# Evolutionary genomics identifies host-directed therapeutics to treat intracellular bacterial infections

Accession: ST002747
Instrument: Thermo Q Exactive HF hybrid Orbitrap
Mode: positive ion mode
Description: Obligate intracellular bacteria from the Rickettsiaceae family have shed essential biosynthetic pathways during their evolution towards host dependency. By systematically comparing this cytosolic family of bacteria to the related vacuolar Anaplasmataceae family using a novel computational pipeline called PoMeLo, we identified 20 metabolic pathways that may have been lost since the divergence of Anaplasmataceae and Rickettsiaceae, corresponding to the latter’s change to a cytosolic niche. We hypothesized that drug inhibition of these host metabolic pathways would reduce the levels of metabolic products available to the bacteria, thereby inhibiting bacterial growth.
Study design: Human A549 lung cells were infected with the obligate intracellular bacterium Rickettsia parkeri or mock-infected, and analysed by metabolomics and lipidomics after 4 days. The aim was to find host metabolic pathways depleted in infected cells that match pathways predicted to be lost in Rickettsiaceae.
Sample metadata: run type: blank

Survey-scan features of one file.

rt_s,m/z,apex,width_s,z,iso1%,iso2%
358,537.7605,1.2e5,4,-,-,-
358,343.2620,1.1e5,9,-,-,-
358,748.5418,1.1e5,4,-,-,-
358,364.2842,1.0e5,19,-,-,-
358,688.5199,9.3e4,4,-,-,-
358,567.4385,1.4e5,3,-,-,-
359,576.4946,2.1e5,4,-,-,-
359,627.6495,1.7e5,4,-,-,-
359,605.5140,1.5e5,3,-,-,-
359,597.6135,3.2e5,4,-,-,-
367,482.4567,3.3e5,3,-,-,-
367,499.4831,2.3e5,3,-,-,-
367,351.2554,8.8e4,2,-,-,-
367,562.4021,1.1e5,5,-,-,-
368,441.2974,1.9e5,19,-,-,-
368,540.5099,1.2e5,2,-,-,-
368,354.2972,8.4e4,3,-,-,-
368,377.2297,1.2e5,6,-,-,-
369,338.2170,6.8e4,10,-,-,-
369,356.3269,8.0e4,10,-,-,-
369,350.2066,6.8e4,6,-,-,-
369,459.3539,1.8e5,4,-,-,-
369,334.1987,9.9e4,3,-,-,-
369,316.2561,6.9e4,4,-,-,-
370,221.2223,9.0e4,6,-,-,-
370,585.4758,8.0e4,17,-,-,-
370,420.3182,6.9e4,11,-,-,-
370,569.5692,4.0e5,7,-,-,-
370,836.4651,1.1e5,4,-,-,-
370,533.4556,7.4e4,13,-,-,-
370,577.5595,8.9e4,5,-,-,-
370,647.5529,7.6e4,3,-,-,-
371,301.7868,1.4e5,2,-,-,-
371,606.5262,1.1e5,4,-,-,-
371,563.5508,9.7e4,12,-,-,-
371,727.5052,8.3e4,10,-,-,-
371,436.3988,6.7e4,11,-,-,-
371,395.3558,6.6e4,6,-,-,-
371,777.3281,6.5e4,4,-,-,-
371,698.4708,1.2e5,6,-,-,-
372,611.4829,7.1e4,4,-,-,-
372,413.2663,3.2e5,19,-,-,-
372,782.5652,3.0e5,5,1,48,16
372,570.5717,9.8e4,5,-,-,-
373,768.5493,2.8e5,6,1,57,-
373,681.4485,7.2e4,6,-,-,-
373,699.4736,6.8e4,4,-,-,-
373,301.7924,1.7e5,4,-,-,-
373,583.5764,1.4e5,4,1,47,-
374,739.4962,6.5e4,3,-,-,-
374,496.4724,2.3e5,5,1,35,-
374,361.2348,7.8e4,12,-,-,-
374,413.3236,7.2e4,14,-,-,-
374,393.2972,9.2e4,18,-,-,-
374,315.1776,8.0e4,12,-,-,-
374,597.5923,1.7e5,5,1,39,-
374,774.3782,1.5e5,4,1,22,-
374,343.2621,8.0e4,12,-,-,-
375,296.2195,2.0e5,18,-,-,-
375,644.4943,1.2e5,48,-,-,-
376,1073.3079,2.1e5,4,1,98,52
376,301.7886,1.6e5,4,-,-,-
376,790.3738,1.0e5,4,-,-,-
376,227.2061,7.6e4,14,-,-,-
376,606.5088,3.8e5,5,1,35,-
376,611.4643,3.4e5,5,1,44,13
376,285.1307,1.8e5,13,-,-,-
376,1072.3068,1.8e5,4,-,-,-
376,785.4175,8.5e4,5,-,-,-
376,769.4231,7.6e4,3,-,-,-
376,369.3515,1.4e5,5,1,34,-
376,795.4384,1.3e5,4,1,32,-
377,1113.3341,1.2e5,3,1,106,-
377,800.3940,7.3e4,4,-,-,-
377,788.6162,3.8e5,6,1,50,19
377,468.4776,1.7e5,4,1,37,-
377,288.9217,1.3e5,20,-,-,-
378,618.5670,8.4e4,5,-,-,-
378,305.1568,9.9e4,15,-,-,-
378,359.2402,9.2e4,7,-,-,-
378,397.1832,4.2e5,13,1,28,-
378,332.2903,2.3e5,13,-,-,-
379,573.5329,8.0e4,6,1,41,-
379,839.4652,6.6e4,4,1,64,-
379,551.5513,1.8e5,7,1,45,-
379,309.1307,1.3e5,12,-,-,-
379,301.7916,1.6e5,2,-,-,-
379,594.5823,6.8e4,7,-,-,-
380,684.2026,3.1e5,5,1,70,50
380,399.3079,1.0e5,13,-,-,-
380,302.1405,7.6e4,30,-,-,-
381,385.2923,8.2e4,13,-,-,-
381,331.2093,7.0e4,19,-,-,-
382,429.3186,6.7e4,17,-,-,-
382,772.3624,2.5e5,5,1,36,-
382,767.4071,3.6e5,5,1,32,-
382,634.5405,9.9e4,4,-,-,-
382,698.4705,7.6e4,7,-,-,-
383,782.5652,2.2e5,5,1,55,-
383,851.5009,1.2e5,5,1,67,-
383,908.5664,1.1e5,8,1,27,-
383,837.4851,8.0e4,5,-,-,-
383,736.6441,7.6e4,5,1,73,-
383,546.4874,7.5e4,16,-,-,-
383,768.5493,2.3e5,5,1,55,22
383,827.4291,7.7e4,6,-,-,-
383,879.5333,7.4e4,6,-,-,-
384,750.6601,1.1e5,5,1,57,-
384,865.4988,2.0e5,7,-,-,-
384,301.7956,1.9e5,8,-,-,-
384,844.3992,7.0e4,6,-,-,-
385,893.5479,3.0e5,8,1,43,14
385,800.3939,1.4e5,3,-,-,-
385,836.4655,1.0e5,4,-,-,-
385,621.5203,7.1e4,11,-,-,-
385,795.4380,1.9e5,4,1,52,-
385,305.9120,6.8e4,17,-,-,-
385,586.4525,6.8e4,33,-,-,-
385,393.8393,6.7e4,5,-,-,-
385,670.5614,1.1e5,9,1,48,-
385,738.3923,8.7e4,4,-,-,-
385,335.8803,7.7e4,10,-,-,-
385,512.5040,6.9e4,13,-,-,-
385,400.2693,6.7e4,8,-,-,-
385,395.3558,6.5e4,10,-,-,-
386,907.5633,2.3e5,9,-,-,-
386,532.5301,1.3e5,6,-,-,-
386,406.3291,8.3e4,7,-,-,-
386,675.5169,8.3e4,5,-,-,-
386,442.3525,8.0e4,7,-,-,-
386,438.2601,6.9e4,17,-,-,-
386,459.3539,2.8e5,6,-,-,-
386,309.2268,9.0e4,16,-,-,-
386,472.4110,7.6e4,12,-,-,-
386,1397.6273,7.2e4,4,-,-,-
386,250.9029,7.2e4,10,-,-,-
386,792.6048,6.7e4,6,1,77,-
386,274.2738,2.7e5,72,1,23,-
386,830.4399,2.6e5,4,1,39,-
386,423.2829,2.3e5,4,1,30,-
386,334.1986,1.7e5,5,-,-,-
386,964.7808,1.2e5,5,-,-,-
386,308.8614,8.2e4,7,-,-,-
386,371.1624,7.3e4,9,-,-,-
386,642.4086,7.0e4,8,-,-,-
386,564.4983,6.8e4,5,-,-,-
386,676.6090,6.7e4,6,-,-,-
387,352.2456,1.2e5,5,-,-,-
387,226.1801,8.4e4,24,-,-,-
387,666.4634,7.7e4,9,-,-,-
387,568.5668,7.7e4,8,-,-,-
387,442.4004,7.0e4,7,-,-,-
387,350.2539,2.9e5,216,-,-,-
387,236.1677,2.5e5,13,-,-,-
387,719.2979,1.8e5,4,1,31,-
387,841.4805,1.4e5,7,-,-,-
387,969.7363,1.2e5,3,1,56,-
387,585.4485,1.1e5,10,-,-,-
387,362.1937,8.4e4,4,-,-,-
387,237.1698,7.6e4,19,-,-,-
387,420.3185,7.3e4,12,-,-,-
387,460.3574,7.0e4,6,-,-,-
387,601.4713,7.0e4,14,-,-,-
387,319.2842,6.5e4,12,-,-,-
388,825.4847,4.1e5,6,1,39,15
388,377.2295,1.5e5,8,-,-,-
388,644.5824,6.6e4,4,-,-,-
388,301.7899,2.0e5,4,-,-,-
388,473.2645,1.6e5,7,1,47,-
388,866.5068,8.2e4,7,-,-,-
388,419.2830,9.8e4,8,-,-,-
389,746.5666,1.2e5,6,-,-,-
389,666.6392,8.0e4,6,1,52,-
389,612.5924,1.6e5,6,1,46,-
389,790.3737,1.6e5,5,1,43,-
389,785.4180,1.0e5,5,-,-,-
389,965.7855,7.0e4,6,-,-,-
390,301.7959,1.5e5,3,-,-,-
390,590.5716,8.5e4,5,-,-,-
390,797.4538,1.2e5,5,1,45,-
390,317.2410,6.6e4,10,-,-,-
391,802.4092,8.0e4,4,-,-,-
391,393.2972,1.1e5,25,-,-,-
391,512.5312,2.4e5,5,-,-,-
392,696.6501,2.3e5,5,1,56,-
393,795.4386,1.5e5,5,1,56,-
393,800.3940,1.1e5,5,1,45,-
393,574.5404,8.9e4,6,-,-,-
393,769.4226,8.6e4,4,-,-,-
393,836.4652,7.7e4,4,-,-,-
393,413.2663,3.0e5,26,1,39,-
394,332.2903,2.4e5,13,-,-,-
394,774.3783,2.4e5,4,-,-,-
394,772.3628,1.2e5,9,1,38,-
394,241.2218,9.6e4,10,-,-,-
394,760.6295,8.7e4,3,-,-,-
394,628.5666,9.4e4,5,-,-,-
394,721.4023,8.6e4,4,-,-,-
394,659.5132,7.7e4,4,-,-,-
395,775.3818,9.7e4,5,-,-,-
395,558.4882,3.6e5,6,1,47,-
395,369.3514,3.0e5,5,1,36,-
395,566.5496,8.8e4,3,1,59,-
395,564.4469,2.7e5,6,1,20,-
395,599.5147,1.7e5,5,1,44,-
395,642.5821,1.3e5,4,1,40,-
396,335.1251,1.8e5,24,1,24,-
396,767.4071,9.4e4,6,-,-,-
396,309.1306,1.2e5,22,-,-,-
396,734.6499,8.3e4,5,1,40,-
396,413.3235,7.6e4,24,-,-,-
397,296.2195,1.8e5,37,-,-,-
397,305.1568,1.0e5,26,-,-,-
398,684.5769,1.0e5,4,-,-,-
398,382.3161,7.5e4,14,-,-,-
399,438.4667,1.6e5,5,-,-,-
399,233.0783,8.6e4,24,-,-,-
399,518.4544,1.7e5,5,-,-,-
399,666.5653,1.6e5,4,-,-,-
399,750.6599,1.5e5,3,1,47,-
399,496.4723,1.2e5,5,-,-,-
399,813.4483,1.0e5,3,-,-,-
399,343.2621,8.4e4,11,-,-,-
399,435.3944,8.4e4,3,-,-,-
399,632.5814,7.2e4,3,-,-,-
400,1154.1134,1.8e5,4,-,-,-
400,797.4538,1.4e5,5,-,-,-
400,626.6473,1.3e5,7,-,-,-
400,696.5213,1.2e5,5,-,-,-
400,488.4057,1.1e5,12,-,-,-
400,565.3206,1.1e5,3,2,97,-
400,686.6402,9.8e4,5,-,-,-
400,508.4570,9.5e4,3,-,-,-
400,540.5352,9.2e4,7,-,-,-
400,515.4237,8.6e4,5,-,-,-
400,688.5204,8.0e4,10,-,-,-
400,710.5180,7.4e4,11,-,-,-
400,457.3500,7.3e4,14,-,-,-
400,355.2472,7.0e4,4,-,-,-
400,514.5017,7.0e4,2,-,-,-
400,282.2782,4.2e5,7,1,33,-
400,736.6449,1.6e5,4,-,-,-
400,802.4094,1.2e5,4,-,-,-
400,588.5795,1.0e5,4,-,-,-
400,818.4043,1.0e5,4,-,-,-
400,1272.9843,7.2e4,4,-,-,-
401,301.7971,2.4e5,5,-,-,-
401,1198.0893,2.1e5,3,-,-,-
401,566.3307,2.0e5,2,-,-,-
401,678.5270,2.0e5,5,-,-,-
401,689.6778,1.6e5,5,1,46,-
401,680.7021,1.5e5,5,-,-,-
401,337.2347,1.3e5,25,-,-,-
401,346.3326,1.3e5,3,-,-,-
401,524.3064,1.2e5,13,-,-,-
401,563.4663,9.4e4,4,-,-,-
401,1200.0940,8.9e4,4,-,-,-
401,651.5752,8.5e4,9,-,-,-
401,310.3093,3.2e5,5,-,-,-
401,459.3538,1.8e5,7,-,-,-
401,513.4991,1.6e5,5,-,-,-
401,562.4017,1.4e5,5,-,-,-
401,443.3589,1.4e5,8,-,-,-
401,565.8038,1.3e5,5,-,-,-
401,576.4172,1.2e5,7,-,-,-
401,299.2576,1.2e5,4,-,-,-
401,281.2949,1.2e5,5,-,-,-
401,663.5216,1.2e5,4,-,-,-
401,290.2687,1.1e5,27,-,-,-
401,404.2641,1.0e5,13,-,-,-
401,234.0970,8.0e4,11,-,-,-
401,301.1615,7.0e4,5,-,-,-
401,564.3586,6.6e4,10,-,-,-
402,626.5133,4.2e5,4,1,33,-
402,625.6450,4.2e5,9,-,-,-
402,603.5222,4.0e5,5,1,49,40
402,301.7891,3.4e5,5,-,-,-
402,695.5193,2.8e5,4,-,-,-
402,668.4984,2.8e5,4,1,35,40
402,548.5035,2.2e5,4,-,-,-
402,1175.0968,1.9e5,4,1,82,-
402,308.2066,1.5e5,9,-,-,-
402,520.3327,1.3e5,12,-,-,-
402,682.6809,1.3e5,6,-,-,-
402,329.2464,1.3e5,24,-,-,-
402,570.5467,9.7e4,4,-,-,-
402,585.4764,8.7e4,11,-,-,-
402,640.6348,8.5e4,5,-,-,-
402,1199.0917,2.2e5,4,-,-,-
402,753.4758,1.3e5,5,-,-,-
402,692.6183,1.2e5,5,-,-,-
402,513.4191,1.2e5,5,-,-,-
402,259.1515,1.1e5,26,-,-,-
402,582.5928,1.0e5,10,-,-,-
402,372.1840,7.6e4,8,-,-,-
403,609.5333,2.9e5,4,-,-,-
403,706.6339,1.2e5,4,-,-,-
403,684.5766,1.2e5,5,-,-,-
403,302.1405,1.0e5,9,-,-,-
403,315.2309,7.0e4,12,-,-,-
403,359.2401,1.1e5,22,-,-,-
403,298.2738,1.0e5,8,-,-,-
403,315.1776,1.0e5,27,-,-,-
403,329.1568,2.0e5,25,-,-,-
403,549.5072,8.7e4,3,-,-,-
403,614.4087,7.9e4,11,-,-,-
403,376.2327,7.6e4,8,-,-,-
403,227.2061,7.0e4,12,-,-,-
404,398.1865,1.2e5,25,-,-,-
404,701.4090,1.0e5,11,-,-,-
404,351.2557,7.6e4,5,-,-,-
404,452.3579,6.6e4,5,-,-,-
404,800.3933,1.4e5,4,1,48,-
404,443.3341,1.1e5,23,-,-,-
404,295.1901,8.3e4,3,-,-,-
404,665.5900,6.8e4,3,-,-,-
404,414.2662,1.1e5,11,-,-,-
404,399.3079,9.8e4,23,-,-,-
404,508.4569,7.0e4,9,-,-,-
405,795.4386,2.1e5,5,1,47,-
405,226.1801,6.8e4,4,-,-,-
405,622.6496,1.3e5,4,-,-,-
405,679.4310,9.3e4,4,-,-,-
406,384.3471,6.7e4,12,-,-,-
406,464.4308,8.1e4,10,-,-,-
406,280.2633,7.6e4,12,-,-,-
406,1146.3261,1.4e5,4,1,97,102
406,1187.3531,1.2e5,4,1,95,104
406,406.3291,7.0e4,10,-,-,-
407,354.1602,1.4e5,14,-,-,-
408,533.4561,3.3e5,5,1,43,-
408,690.6239,7.8e4,5,-,-,-
408,596.5893,7.1e4,5,-,-,-
408,634.5774,2.0e5,5,1,43,-
408,695.4987,1.2e5,9,-,-,-
408,457.3499,8.3e4,10,-,-,-
409,620.5610,2.3e5,5,1,44,-
409,331.2091,8.0e4,3,-,-,-
409,597.5920,1.7e5,5,-,-,-
410,532.4699,1.2e5,4,-,-,-
410,510.4881,2.2e5,5,-,-,-
410,285.1306,2.0e5,13,-,-,-
410,527.5143,1.7e5,5,-,-,-
410,611.6059,1.4e5,5,-,-,-
411,385.2922,9.4e4,20,-,-,-
411,241.2218,7.3e4,11,-,-,-
411,441.2095,1.0e5,24,-,-,-
411,511.4915,9.0e4,6,-,-,-
411,328.1756,7.4e4,11,-,-,-
411,813.6835,9.6e4,5,1,60,-
412,528.5180,7.8e4,4,-,-,-
412,546.5456,6.9e4,7,-,-,-
412,540.5352,6.5e4,6,-,-,-
413,400.2481,8.1e4,5,-,-,-
413,536.1654,8.4e4,12,-,-,-
414,579.5818,1.2e5,5,-,-,-
414,672.5925,9.9e4,2,-,-,-
414,472.4108,9.6e4,4,-,-,-
414,512.5033,9.2e4,2,-,-,-
414,712.6080,3.2e5,6,1,58,-
414,589.5034,2.4e5,5,-,-,-
414,717.5631,1.9e5,7,-,-,-
414,459.3539,1.7e5,6,-,-,-
414,330.0082,1.2e5,6,-,-,-
414,795.5874,1.1e5,3,-,-,-
414,221.2222,1.1e5,3,-,-,-
414,327.2007,1.0e5,11,-,-,-
414,354.2719,9.6e4,3,-,-,-
414,562.4824,8.7e4,3,-,-,-
414,338.2171,7.0e4,4,-,-,-
414,642.4080,6.5e4,3,-,-,-
414,594.4567,2.1e5,3,-,-,-
414,377.2295,1.8e5,6,-,-,-
414,578.6597,1.7e5,5,-,-,-
414,469.3925,1.3e5,4,-,-,-
414,263.1487,1.2e5,5,-,-,-
414,385.3786,9.8e4,3,-,-,-
414,517.4597,8.6e4,3,-,-,-
415,369.3512,3.6e5,4,1,27,-
415,506.4202,2.5e5,6,-,-,-
415,423.2827,1.8e5,4,-,-,-
415,327.0777,1.8e5,9,-,-,-
415,320.2557,1.5e5,6,-,-,-
415,1099.9018,1.2e5,6,1,102,-
415,279.0931,1.2e5,15,-,-,-
415,688.5201,8.5e4,10,-,-,-
415,564.4977,3.2e5,4,1,57,-
415,251.1850,2.7e5,6,-,-,-
415,779.5922,2.2e5,6,-,-,-
415,802.4086,1.8e5,2,-,-,-
415,334.1984,1.6e5,6,-,-,-
415,399.3465,1.5e5,7,-,-,-
415,818.4046,1.4e5,3,-,-,-
415,823.4694,1.3e5,5,-,-,-
415,308.8613,1.1e5,7,-,-,-
415,374.2532,8.9e4,5,-,-,-
416,548.2752,4.0e5,2,1,34,-
416,548.7456,3.1e5,3,-,-,-
416,492.4409,2.8e5,3,-,-,-
416,547.7632,2.7e5,4,2,107,-
